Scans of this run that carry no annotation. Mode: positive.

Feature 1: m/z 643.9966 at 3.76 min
640.995 : 100; 382.161 : 83; 309.118 : 79; 522.763 : 77; 543.977 : 68; 496.322 : 66;
419.431 : 64; 356.182 : 62; 196.212 : 60; 296.218 : 60

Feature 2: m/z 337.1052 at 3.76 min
337.107 : 100; 121.004 : 10; 317.966 : 9; 181.105 : 9; 227.040 : 8; 135.128 : 8;
266.010 : 8; 308.931 : 7; 169.877 : 7; 275.127 : 7

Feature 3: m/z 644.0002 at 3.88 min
644.009 : 100; 451.213 : 14; 294.998 : 11; 453.487 : 11; 560.915 : 11; 232.996 : 10;
485.497 : 10; 424.246 : 9; 614.699 : 9; 380.141 : 9

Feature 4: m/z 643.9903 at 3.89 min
641.004 : 100; 276.935 : 76; 185.999 : 72; 153.072 : 70; 154.953 : 70; 501.998 : 70;
294.857 : 66; 466.197 : 66; 624.944 : 62; 141.017 : 58

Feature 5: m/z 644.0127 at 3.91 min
644.007 : 100; 640.991 : 11; 118.072 : 9; 551.468 : 8; 572.461 : 8; 370.225 : 8;
200.944 : 8; 216.925 : 8; 241.096 : 8; 633.208 : 8

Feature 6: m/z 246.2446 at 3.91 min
246.247 : 100; 78.992 : 11; 217.117 : 8; 187.117 : 8; 217.000 : 8; 222.983 : 7;
227.015 : 7; 229.080 : 6; 153.993 : 6; 162.922 : 6

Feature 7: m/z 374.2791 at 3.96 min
355.263 : 100; 356.264 : 21; 213.162 : 10; 374.280 : 8; 147.118 : 8; 227.183 : 8;
173.134 : 7; 135.120 : 7; 245.155 : 7; 133.104 : 6

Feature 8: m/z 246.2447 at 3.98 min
246.247 : 100; 228.242 : 9; 118.006 : 7; 129.076 : 7; 219.022 : 5; 182.991 : 5;
177.028 : 5; 204.150 : 5; 201.005 : 5; 158.873 : 4

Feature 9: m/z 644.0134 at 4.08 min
644.014 : 100; 622.024 : 18; 637.758 : 15; 242.030 : 11; 571.463 : 11; 307.046 : 10;
403.663 : 9; 383.997 : 9; 341.969 : 8; 422.017 : 8

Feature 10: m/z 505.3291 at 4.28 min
505.335 : 100; 396.098 : 7; 202.029 : 7; 266.923 : 7; 313.091 : 7; 417.032 : 7;
466.258 : 7; 459.304 : 6; 250.937 : 6; 442.244 : 6

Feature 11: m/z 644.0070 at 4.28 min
644.011 : 100; 526.046 : 14; 514.182 : 13; 415.027 : 12; 350.912 : 11; 413.148 : 11;
520.132 : 11; 584.974 : 11; 325.202 : 10; 269.935 : 10

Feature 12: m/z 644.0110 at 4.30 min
644.013 : 100; 229.156 : 16; 339.109 : 14; 418.514 : 14; 583.317 : 12; 407.137 : 10;
331.955 : 10; 334.119 : 10; 145.108 : 10; 254.932 : 9

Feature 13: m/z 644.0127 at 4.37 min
644.008 : 100; 320.943 : 11; 558.337 : 10; 515.815 : 9; 474.198 : 9; 520.938 : 9;
552.840 : 9; 571.605 : 9; 175.959 : 9; 424.156 : 8

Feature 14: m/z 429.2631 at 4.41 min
429.267 : 100; 220.143 : 9; 310.921 : 8; 79.061 : 8; 279.007 : 8; 391.037 : 8;
187.020 : 7; 238.113 : 7; 292.916 : 7; 380.030 : 7

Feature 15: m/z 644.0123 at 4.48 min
644.006 : 100; 477.049 : 12; 640.994 : 12; 284.102 : 11; 621.031 : 10; 618.020 : 10;
499.979 : 10; 549.065 : 10; 466.188 : 9; 466.996 : 9

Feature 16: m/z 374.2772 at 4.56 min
355.264 : 100; 356.268 : 25; 374.277 : 11; 239.181 : 10; 213.166 : 8; 337.255 : 8;
245.154 : 7; 199.152 : 7; 145.105 : 7; 227.180 : 7

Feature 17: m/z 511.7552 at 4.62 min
500.246 : 100; 500.745 : 73; 481.087 : 41; 501.245 : 40; 425.103 : 25; 279.032 : 20;
170.999 : 19; 207.038 : 16; 501.749 : 13; 201.007 : 13

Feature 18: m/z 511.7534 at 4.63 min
500.249 : 100; 500.748 : 61; 501.250 : 28; 491.745 : 15; 425.104 : 14; 449.260 : 14;
491.238 : 13; 229.201 : 12; 121.108 : 12; 482.096 : 12

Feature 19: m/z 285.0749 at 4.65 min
285.078 : 100; 243.082 : 14; 263.153 : 11; 254.149 : 10; 149.026 : 10; 197.060 : 9;
198.110 : 9; 208.127 : 9; 283.249 : 9; 215.108 : 9

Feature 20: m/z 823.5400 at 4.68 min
823.542 : 100; 431.246 : 97; 467.266 : 95; 413.234 : 56; 449.258 : 41; 357.277 : 32;
395.221 : 29; 432.250 : 28; 468.276 : 20; 450.260 : 16

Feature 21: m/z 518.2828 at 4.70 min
467.269 : 100; 495.267 : 45; 431.246 : 41; 449.255 : 41; 413.239 : 40; 468.272 : 32;
463.288 : 18; 432.251 : 17; 395.226 : 15; 496.253 : 15

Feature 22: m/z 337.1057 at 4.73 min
337.102 : 100; 332.177 : 9; 227.062 : 9; 231.096 : 8; 285.129 : 7; 310.926 : 7;
125.025 : 6; 222.949 : 6; 234.071 : 6; 250.932 : 6

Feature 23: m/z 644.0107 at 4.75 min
644.007 : 100; 214.886 : 15; 630.194 : 15; 337.112 : 13; 553.232 : 13; 578.310 : 12;
423.355 : 11; 566.990 : 11; 601.896 : 11; 197.120 : 10

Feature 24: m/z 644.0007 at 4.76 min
606.043 : 100; 640.998 : 88; 99.992 : 76; 406.788 : 76; 491.206 : 69; 597.030 : 69;
602.014 : 69; 398.842 : 67; 598.165 : 67; 597.948 : 63

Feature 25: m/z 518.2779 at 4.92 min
495.262 : 100; 467.263 : 66; 449.256 : 61; 413.237 : 60; 496.269 : 54; 431.247 : 27;
468.267 : 21; 414.238 : 20; 395.230 : 20; 448.261 : 15

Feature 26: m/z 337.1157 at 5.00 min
140.071 : 100; 190.967 : 100; 331.210 : 90; 162.016 : 82; 255.208 : 82; 265.126 : 73;
296.197 : 73; 283.152 : 68; 304.091 : 68; 319.062 : 68

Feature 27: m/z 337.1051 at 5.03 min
337.105 : 100; 252.909 : 11; 198.939 : 10; 189.141 : 10; 119.965 : 9; 300.968 : 9;
217.063 : 8; 235.127 : 8; 245.113 : 8; 292.882 : 8

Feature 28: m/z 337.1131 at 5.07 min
330.927 : 100; 285.038 : 84; 136.926 : 74; 182.009 : 71; 216.075 : 71; 249.181 : 68;
310.901 : 66; 160.993 : 61; 295.064 : 61; 276.963 : 58

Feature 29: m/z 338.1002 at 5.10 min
81.035 : 100; 213.088 : 82; 177.165 : 79; 304.027 : 74; 163.008 : 66; 222.165 : 66;
336.173 : 63; 213.003 : 60; 228.082 : 60; 263.234 : 60

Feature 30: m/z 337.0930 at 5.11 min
335.227 : 100; 331.212 : 87; 279.037 : 74; 316.037 : 67; 273.066 : 63; 240.147 : 61;
284.939 : 57; 308.884 : 57; 335.344 : 54; 239.075 : 52

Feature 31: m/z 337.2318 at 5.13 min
331.218 : 100; 137.066 : 33; 283.013 : 32; 303.063 : 29; 321.046 : 29; 278.055 : 28;
335.217 : 28; 299.028 : 27; 327.142 : 27; 243.994 : 26

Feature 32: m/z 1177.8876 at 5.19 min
357.280 : 100; 358.284 : 27; 785.592 : 26; 786.595 : 13; 375.290 : 10; 787.600 : 4;
339.270 : 3; 195.141 : 3; 749.572 : 2; 359.285 : 2

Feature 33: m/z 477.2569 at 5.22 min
449.256 : 100; 467.270 : 38; 431.245 : 29; 450.262 : 24; 413.237 : 18; 468.261 : 9;
335.258 : 9; 432.255 : 8; 450.225 : 7; 413.209 : 6

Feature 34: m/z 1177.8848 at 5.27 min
357.280 : 100; 785.591 : 50; 358.283 : 26; 786.597 : 19; 375.291 : 13; 339.269 : 8;
787.594 : 7; 359.286 : 4; 215.187 : 3; 195.140 : 3

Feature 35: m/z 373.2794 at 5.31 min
357.281 : 100; 355.262 : 16; 339.269 : 13; 213.171 : 13; 275.202 : 13; 268.266 : 12;
339.003 : 11; 358.292 : 11; 283.892 : 10; 337.107 : 10

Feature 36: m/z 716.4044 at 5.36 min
693.388 : 100; 675.379 : 21; 676.371 : 20; 694.386 : 20; 578.515 : 19; 711.401 : 16;
235.013 : 14; 695.392 : 14; 120.091 : 13; 223.007 : 13

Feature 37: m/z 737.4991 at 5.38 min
184.074 : 100; 737.505 : 66; 734.567 : 55; 735.574 : 16; 681.422 : 14; 335.008 : 11;
735.644 : 10; 656.047 : 10; 554.294 : 10; 660.842 : 10

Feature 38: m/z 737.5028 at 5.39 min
737.501 : 100; 184.076 : 75; 734.583 : 32; 735.568 : 11; 185.079 : 8; 676.413 : 8;
733.824 : 8; 185.055 : 8; 706.084 : 7; 462.543 : 6

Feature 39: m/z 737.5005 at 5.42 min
737.501 : 100; 184.075 : 29; 734.572 : 17; 735.572 : 10; 86.103 : 5; 185.079 : 3;
424.983 : 3; 197.033 : 3; 125.006 : 2; 273.952 : 2

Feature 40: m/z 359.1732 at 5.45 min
359.174 : 100; 288.924 : 25; 357.270 : 21; 278.151 : 19; 117.093 : 15; 215.181 : 14;
327.897 : 12; 229.169 : 11; 341.260 : 11; 118.925 : 11

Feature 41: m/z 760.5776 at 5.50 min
184.077 : 100; 760.581 : 39; 317.186 : 5; 721.439 : 5; 382.996 : 4; 325.843 : 4;
690.699 : 4; 393.000 : 4; 599.664 : 4; 185.079 : 4

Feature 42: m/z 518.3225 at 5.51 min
184.078 : 100; 104.112 : 17; 500.305 : 17; 146.995 : 11; 167.990 : 10; 336.334 : 10;
161.135 : 10; 194.920 : 9; 363.267 : 9; 86.103 : 9

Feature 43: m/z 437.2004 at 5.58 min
299.260 : 100; 268.264 : 20; 422.272 : 19; 301.111 : 16; 422.244 : 14; 413.484 : 10;
379.241 : 9; 394.015 : 9; 154.943 : 9; 356.893 : 9

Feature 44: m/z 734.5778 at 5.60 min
184.077 : 100; 734.575 : 41; 731.625 : 10; 732.606 : 5; 184.040 : 5; 128.844 : 4;
551.504 : 4; 623.028 : 4; 620.669 : 4; 185.080 : 4

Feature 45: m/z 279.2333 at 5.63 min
279.236 : 100; 81.077 : 57; 123.124 : 40; 109.106 : 35; 95.091 : 32; 137.135 : 26;
111.122 : 21; 179.145 : 12; 261.226 : 11; 209.164 : 11

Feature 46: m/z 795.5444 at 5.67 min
795.541 : 100; 538.518 : 9; 184.071 : 9; 602.013 : 7; 137.139 : 6; 368.892 : 5;
321.024 : 5; 724.050 : 5; 739.195 : 5; 117.018 : 4

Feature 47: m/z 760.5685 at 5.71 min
184.077 : 100; 185.085 : 7; 448.339 : 3; 187.082 : 3; 237.207 : 3; 663.991 : 3;
491.115 : 3; 393.160 : 2; 629.990 : 2; 184.029 : 2

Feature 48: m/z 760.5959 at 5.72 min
184.076 : 100; 125.002 : 11; 185.081 : 7; 155.127 : 5; 758.562 : 4; 720.679 : 4;
477.031 : 4; 417.971 : 4; 296.104 : 3; 446.092 : 3

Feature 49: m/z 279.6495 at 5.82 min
184.076 : 100; 104.111 : 58; 180.959 : 44; 125.005 : 38; 136.934 : 38; 198.968 : 34;
112.996 : 32; 210.968 : 27; 228.979 : 26; 105.112 : 25

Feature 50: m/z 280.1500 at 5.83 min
280.149 : 100; 184.076 : 98; 104.112 : 92; 136.934 : 84; 172.956 : 54; 244.029 : 40;
100.001 : 37; 228.981 : 36; 79.062 : 33; 203.213 : 30

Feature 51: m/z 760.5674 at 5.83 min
184.076 : 100; 185.077 : 9; 273.956 : 4; 463.222 : 3; 622.023 : 3; 104.113 : 3;
348.067 : 3; 603.877 : 3; 264.271 : 3; 360.022 : 3

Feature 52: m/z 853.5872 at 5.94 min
853.590 : 100; 421.229 : 6; 397.172 : 6; 444.402 : 6; 435.206 : 6; 454.313 : 6;
731.015 : 5; 747.988 : 5; 633.411 : 5; 487.005 : 5

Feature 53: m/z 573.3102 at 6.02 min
313.275 : 100; 314.278 : 24; 555.290 : 14; 239.239 : 7; 556.305 : 4; 98.993 : 4;
393.239 : 3; 353.655 : 3; 173.023 : 3; 238.979 : 3

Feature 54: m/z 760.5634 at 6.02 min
184.076 : 100; 185.084 : 4; 125.004 : 4; 758.562 : 2

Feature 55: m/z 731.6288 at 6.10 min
184.075 : 100; 125.004 : 13; 185.079 : 8; 669.236 : 3; 104.115 : 3; 251.010 : 3;
665.858 : 3; 728.630 : 3; 468.865 : 2

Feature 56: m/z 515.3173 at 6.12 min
515.315 : 100; 459.252 : 98; 104.113 : 52; 313.278 : 36; 146.986 : 20; 105.116 : 20;
109.111 : 17; 254.958 : 17; 327.294 : 15; 494.267 : 15

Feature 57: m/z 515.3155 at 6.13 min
515.318 : 100; 459.251 : 66; 104.111 : 36; 86.101 : 25; 460.260 : 19; 474.769 : 16;
313.273 : 14; 146.984 : 13; 140.067 : 12; 106.056 : 11

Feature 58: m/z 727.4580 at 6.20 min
184.076 : 100; 727.461 : 54; 675.404 : 10; 641.351 : 9; 435.217 : 9; 504.034 : 9;
287.143 : 8; 627.724 : 8; 666.508 : 7; 104.112 : 7

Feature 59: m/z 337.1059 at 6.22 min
337.102 : 100; 288.155 : 12; 311.967 : 10; 188.929 : 10; 321.261 : 9; 304.143 : 9;
111.082 : 8; 171.012 : 8; 210.901 : 8; 266.119 : 8

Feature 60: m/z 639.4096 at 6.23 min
639.406 : 100; 199.094 : 7; 637.044 : 6; 569.166 : 6; 303.158 : 5; 147.069 : 5;
478.470 : 5; 608.119 : 4; 188.101 : 4; 210.140 : 4

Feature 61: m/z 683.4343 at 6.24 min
683.435 : 100; 597.327 : 8; 199.100 : 6; 654.702 : 4; 481.250 : 4; 222.941 : 4;
156.073 : 3; 463.677 : 3; 160.059 : 3; 349.199 : 3

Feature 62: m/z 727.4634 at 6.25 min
727.457 : 100; 184.075 : 58; 364.277 : 6; 641.363 : 5; 706.036 : 4; 326.276 : 4;
120.973 : 3; 185.074 : 3; 287.163 : 3; 331.165 : 3

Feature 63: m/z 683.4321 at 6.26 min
683.431 : 100; 625.060 : 5; 620.015 : 4; 296.007 : 4; 538.506 : 3; 539.552 : 3;
301.852 : 3; 647.493 : 3; 439.764 : 2; 504.213 : 2

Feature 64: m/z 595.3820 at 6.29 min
595.379 : 100; 285.180 : 6; 169.011 : 5; 353.271 : 5; 433.231 : 5; 593.319 : 4;
332.817 : 4; 369.095 : 4; 205.262 : 4; 492.548 : 4

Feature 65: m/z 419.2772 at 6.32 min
419.278 : 100; 357.232 : 22; 339.223 : 20; 358.244 : 10; 375.250 : 10; 380.229 : 10;
371.076 : 9; 400.757 : 9; 333.188 : 7; 374.192 : 7

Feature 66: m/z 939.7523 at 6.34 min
639.487 : 100; 357.234 : 33; 640.489 : 27; 339.222 : 25; 375.242 : 17; 340.227 : 9;
639.429 : 8; 358.236 : 8; 641.482 : 7; 321.208 : 6

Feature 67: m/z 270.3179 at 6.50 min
270.319 : 100; 85.105 : 8; 124.006 : 8; 135.015 : 8; 260.078 : 7; 118.924 : 7;
207.057 : 6; 246.956 : 6

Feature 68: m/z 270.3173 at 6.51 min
270.319 : 100; 258.250 : 9; 176.938 : 7; 144.105 : 7; 88.039 : 7; 226.856 : 6;
79.056 : 6; 149.132 : 5; 249.130 : 5; 86.107 : 5

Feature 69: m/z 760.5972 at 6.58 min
184.076 : 100; 760.588 : 44; 185.080 : 3; 125.005 : 3; 758.560 : 3

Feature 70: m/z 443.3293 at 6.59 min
317.201 : 100; 441.374 : 96; 165.017 : 76; 289.268 : 72; 305.256 : 72; 440.756 : 72;
254.152 : 66; 434.730 : 58; 441.315 : 58; 111.122 : 56

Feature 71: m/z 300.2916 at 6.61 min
300.293 : 100; 81.075 : 18; 298.703 : 15; 239.236 : 12; 235.242 : 10; 84.085 : 9;
206.131 : 9; 83.087 : 9; 261.193 : 9; 288.016 : 9

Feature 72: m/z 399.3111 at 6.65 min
339.203 : 100; 393.997 : 74; 331.209 : 72; 357.229 : 70; 115.065 : 64; 169.095 : 62;
264.252 : 57; 367.994 : 55; 397.274 : 55; 101.063 : 51

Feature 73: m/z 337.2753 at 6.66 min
337.277 : 100; 109.102 : 19; 95.090 : 15; 319.304 : 11; 137.135 : 9; 273.095 : 9;
121.103 : 8; 123.084 : 8; 179.182 : 8; 221.229 : 8

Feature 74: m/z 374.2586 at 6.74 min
374.260 : 100; 337.206 : 42; 319.197 : 8; 131.001 : 7; 149.017 : 7; 206.125 : 7;
197.122 : 5; 167.028 : 5; 112.032 : 5; 263.240 : 5

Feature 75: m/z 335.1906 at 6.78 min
155.001 : 100; 333.152 : 96; 248.112 : 72; 109.107 : 67; 207.073 : 67; 192.063 : 65;
197.118 : 65; 206.129 : 65; 331.228 : 63; 125.095 : 57

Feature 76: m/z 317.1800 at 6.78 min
317.177 : 100; 149.061 : 22; 240.110 : 14; 81.076 : 14; 136.936 : 12; 273.013 : 11;
95.088 : 10; 109.107 : 10; 245.106 : 10; 75.048 : 10

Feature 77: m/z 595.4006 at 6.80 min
335.191 : 100; 317.183 : 92; 336.191 : 33; 458.292 : 12; 497.271 : 10; 392.205 : 9;
318.185 : 9; 400.272 : 8; 298.125 : 8; 534.320 : 8

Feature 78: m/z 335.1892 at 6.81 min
181.059 : 100; 210.193 : 97; 333.262 : 73; 125.024 : 70; 154.930 : 65; 185.052 : 59;
267.181 : 59; 174.983 : 57; 303.181 : 54; 280.100 : 49

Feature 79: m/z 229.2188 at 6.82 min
229.217 : 100; 103.079 : 29; 89.062 : 22; 153.127 : 14; 97.105 : 13; 97.071 : 12;
205.085 : 10; 117.099 : 10; 83.090 : 9; 199.080 : 9

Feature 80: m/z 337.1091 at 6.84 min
337.105 : 100; 335.211 : 12; 221.111 : 8; 219.064 : 7; 327.148 : 7; 197.093 : 6;
293.222 : 6; 285.965 : 6; 242.928 : 5; 115.038 : 5

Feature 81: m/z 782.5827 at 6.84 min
184.076 : 100; 782.572 : 50; 146.986 : 38; 723.503 : 24; 600.516 : 12; 599.496 : 11;
577.517 : 10; 86.104 : 8; 773.383 : 7; 184.225 : 7

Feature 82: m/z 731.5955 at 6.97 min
184.076 : 100; 731.604 : 13; 185.080 : 5; 125.004 : 3

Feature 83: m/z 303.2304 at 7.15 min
303.229 : 100; 284.296 : 7; 131.091 : 6; 165.092 : 6; 104.109 : 6; 87.084 : 5;
171.122 : 4

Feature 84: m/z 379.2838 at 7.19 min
338.170 : 100; 377.286 : 88; 130.040 : 83; 340.170 : 73; 331.226 : 61; 348.221 : 54;
354.801 : 51; 241.132 : 49; 357.238 : 49; 302.009 : 46

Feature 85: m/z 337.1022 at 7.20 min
143.002 : 100; 279.121 : 72; 282.111 : 53; 153.996 : 50; 251.138 : 50; 233.047 : 45;
135.118 : 43

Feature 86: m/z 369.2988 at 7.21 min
369.295 : 100; 178.020 : 11; 363.846 : 9; 135.116 : 9; 299.217 : 9; 220.180 : 9;
124.938 : 8; 139.041 : 8; 268.930 : 8; 250.111 : 8

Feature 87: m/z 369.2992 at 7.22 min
369.297 : 100; 184.074 : 13; 175.157 : 6; 297.984 : 6; 147.116 : 6; 264.280 : 6;
268.263 : 5; 206.202 : 5; 271.175 : 5; 255.155 : 4

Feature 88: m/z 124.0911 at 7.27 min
124.090 : 100; 123.097 : 12; 124.067 : 7; 124.031 : 5

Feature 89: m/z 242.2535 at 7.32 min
111.124 : 100; 129.059 : 69; 198.957 : 63; 156.886 : 59; 183.045 : 50

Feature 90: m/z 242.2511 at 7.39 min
242.250 : 100; 85.107 : 19; 83.091 : 13; 240.211 : 7; 183.101 : 6; 210.221 : 5;
84.090 : 5; 181.015 : 3

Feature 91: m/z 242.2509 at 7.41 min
242.248 : 100; 84.087 : 6; 107.087 : 3; 205.158 : 3; 141.169 : 3; 140.146 : 3;
207.018 : 3; 226.939 : 3; 97.106 : 3; 107.967 : 3

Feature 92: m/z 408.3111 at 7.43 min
221.178 : 100; 81.024 : 53; 250.178 : 47; 266.177 : 39; 184.072 : 36; 220.171 : 20;
251.185 : 15; 136.073 : 13; 94.016 : 11; 369.211 : 11

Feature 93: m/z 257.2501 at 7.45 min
257.250 : 100; 89.064 : 36; 153.130 : 21; 103.080 : 17; 111.087 : 13; 131.091 : 10;
144.095 : 10; 215.216 : 10; 83.091 : 8; 75.052 : 7

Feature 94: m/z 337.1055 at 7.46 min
337.105 : 100; 331.209 : 12; 335.305 : 6; 335.259 : 5; 84.965 : 5; 294.715 : 4;
313.199 : 4; 153.106 : 4; 277.219 : 3; 314.208 : 3

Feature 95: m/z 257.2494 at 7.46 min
257.250 : 100; 103.081 : 9; 89.064 : 8; 117.094 : 7; 81.075 : 7; 85.108 : 7;
111.086 : 7; 109.106 : 6; 97.105 : 6; 181.162 : 6

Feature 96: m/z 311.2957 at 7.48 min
311.298 : 100; 247.245 : 79; 265.255 : 76; 111.120 : 31; 135.121 : 27; 149.136 : 24;
83.089 : 23; 248.249 : 22; 121.106 : 22; 97.106 : 20

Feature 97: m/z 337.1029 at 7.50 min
337.107 : 100; 121.111 : 11; 97.000 : 10; 84.097 : 9; 127.043 : 7; 179.186 : 6;
312.207 : 6; 157.024 : 4; 294.305 : 4; 318.080 : 4

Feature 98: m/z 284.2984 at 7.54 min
284.295 : 100; 143.103 : 12; 161.102 : 11; 244.078 : 11; 216.927 : 10; 197.117 : 10;
84.088 : 8; 83.057 : 8; 80.954 : 8; 174.866 : 8

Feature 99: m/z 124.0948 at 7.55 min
124.092 : 100; 116.976 : 15; 84.072 : 7; 83.066 : 7; 108.087 : 7; 107.063 : 6

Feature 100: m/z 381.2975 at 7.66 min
381.301 : 100; 338.342 : 19; 157.014 : 11; 209.134 : 11; 80.953 : 9; 330.331 : 9;
356.035 : 8; 370.175 : 8; 184.075 : 7; 267.068 : 6

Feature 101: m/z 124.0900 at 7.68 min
124.090 : 100; 92.952 : 4; 101.955 : 3

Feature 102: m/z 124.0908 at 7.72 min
124.090 : 100; 114.961 : 8; 83.064 : 5

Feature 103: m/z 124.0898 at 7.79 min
124.090 : 100; 83.066 : 6; 84.059 : 6; 97.084 : 5

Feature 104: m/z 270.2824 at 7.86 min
270.279 : 100; 230.143 : 5; 135.010 : 5; 235.085 : 5; 214.221 : 4; 237.223 : 4

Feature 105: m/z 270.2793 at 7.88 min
270.283 : 100; 85.071 : 8; 257.914 : 6; 228.136 : 6; 266.879 : 4; 138.913 : 4;
255.271 : 3; 230.946 : 3; 268.700 : 3

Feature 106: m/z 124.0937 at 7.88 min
124.091 : 100; 107.063 : 5; 116.980 : 4

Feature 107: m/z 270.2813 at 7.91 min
270.284 : 100; 156.992 : 8; 253.267 : 8; 125.029 : 6; 95.091 : 6; 140.146 : 6;
134.995 : 6; 251.244 : 6; 268.266 : 5

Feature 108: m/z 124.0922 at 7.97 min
124.091 : 100; 116.976 : 8; 84.060 : 4

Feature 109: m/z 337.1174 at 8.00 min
141.093 : 100; 277.127 : 85; 139.102 : 56; 236.879 : 51; 268.851 : 51; 278.149 : 39;
335.141 : 39

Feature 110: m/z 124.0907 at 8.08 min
124.090 : 100; 115.971 : 4; 116.982 : 3; 84.051 : 3; 107.939 : 3; 83.065 : 2

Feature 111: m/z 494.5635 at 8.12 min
494.568 : 100; 184.891 : 14; 109.032 : 12; 393.230 : 10; 320.874 : 8; 165.005 : 7;
215.953 : 7; 365.281 : 7; 240.865 : 7; 267.274 : 7

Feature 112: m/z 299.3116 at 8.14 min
299.315 : 100; 184.891 : 34; 296.816 : 11; 158.171 : 10; 197.122 : 9; 117.962 : 9;
283.232 : 9; 254.909 : 8; 242.851 : 8; 186.218 : 8

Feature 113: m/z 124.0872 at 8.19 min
124.091 : 100; 107.065 : 4

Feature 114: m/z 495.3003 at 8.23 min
495.300 : 100; 284.809 : 2; 242.860 : 1; 425.358 : 1; 97.108 : 1; 326.270 : 1;
477.035 : 1; 228.145 : 1; 353.847 : 1; 226.944 : 1

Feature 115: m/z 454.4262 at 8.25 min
436.419 : 100; 184.134 : 53; 437.422 : 27; 408.413 : 27; 270.320 : 24; 437.391 : 16;
184.891 : 15; 268.304 : 15; 451.395 : 14; 263.234 : 11

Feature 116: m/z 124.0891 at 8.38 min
124.091 : 100; 116.976 : 1; 115.966 : 1

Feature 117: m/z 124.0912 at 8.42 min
124.091 : 100; 116.975 : 2; 83.065 : 1; 107.061 : 1

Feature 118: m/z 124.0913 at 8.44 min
124.091 : 100; 83.066 : 1; 110.963 : 1; 82.069 : 1

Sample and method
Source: Homo sapiens
Mass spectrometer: impact
Material: feces
Clinical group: healthy
Extract: ethanol-water (9:1)
Time: day 24
Method: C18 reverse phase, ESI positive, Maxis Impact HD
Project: Malawi Legume Study
